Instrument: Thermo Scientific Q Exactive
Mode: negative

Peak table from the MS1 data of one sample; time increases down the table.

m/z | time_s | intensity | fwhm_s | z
96.999 | 976 | 4.6e5 | 5 | -
191.102 | 976 | 2.5e5 | 9 | -
101.024 | 976 | 2.5e5 | 131 | -
203.023 | 976 | 2.5e5 | 134 | -
166.014 | 976 | 1.6e5 | 46 | -
96.939 | 977 | 5.5e5 | 7 | -
456.846 | 977 | 1.5e5 | 52 | -
587.978 | 977 | 1.1e5 | 31 | -
98.972 | 977 | 1.0e5 | 18 | -
521.982 | 977 | 1.9e5 | 29 | 1
92.975 | 977 | 2.2e5 | 4 | -
114.936 | 977 | 1.0e5 | 47 | -
96.940 | 978 | 4.8e5 | 2 | -
103.040 | 978 | 1.1e5 | 137 | -
195.051 | 978 | 1.8e5 | 40 | -
96.999 | 978 | 5.7e5 | 1 | -
198.917 | 978 | 3.2e5 | 60 | -
78.981 | 979 | 2.1e5 | 4 | -
129.055 | 980 | 2.0e5 | 23 | -
78.937 | 980 | 1.7e5 | 9 | -
336.887 | 980 | 2.8e5 | 72 | -
87.009 | 980 | 2.5e5 | 10 | -
85.029 | 980 | 1.7e5 | 9 | -
141.071 | 980 | 5.2e5 | 8 | -
98.024 | 981 | 2.8e5 | 13 | -
129.019 | 981 | 2.1e5 | 62 | -
115.003 | 981 | 2.0e5 | 12 | -
87.009 | 981 | 2.8e5 | 1 | -
147.030 | 981 | 1.8e5 | 29 | -
194.030 | 981 | 1.1e5 | 60 | -
173.009 | 982 | 2.5e5 | 62 | -
140.963 | 982 | 5.2e5 | 9 | -
576.805 | 982 | 9.9e4 | 31 | -
112.012 | 982 | 1.3e5 | 61 | 1
159.965 | 982 | 1.8e5 | 62 | -
238.981 | 982 | 1.3e5 | 51 | -
92.975 | 983 | 2.3e5 | 13 | -
96.939 | 984 | 4.6e5 | 6 | -
98.974 | 985 | 3.3e5 | 78 | -
97.000 | 985 | 5.9e5 | 2 | -
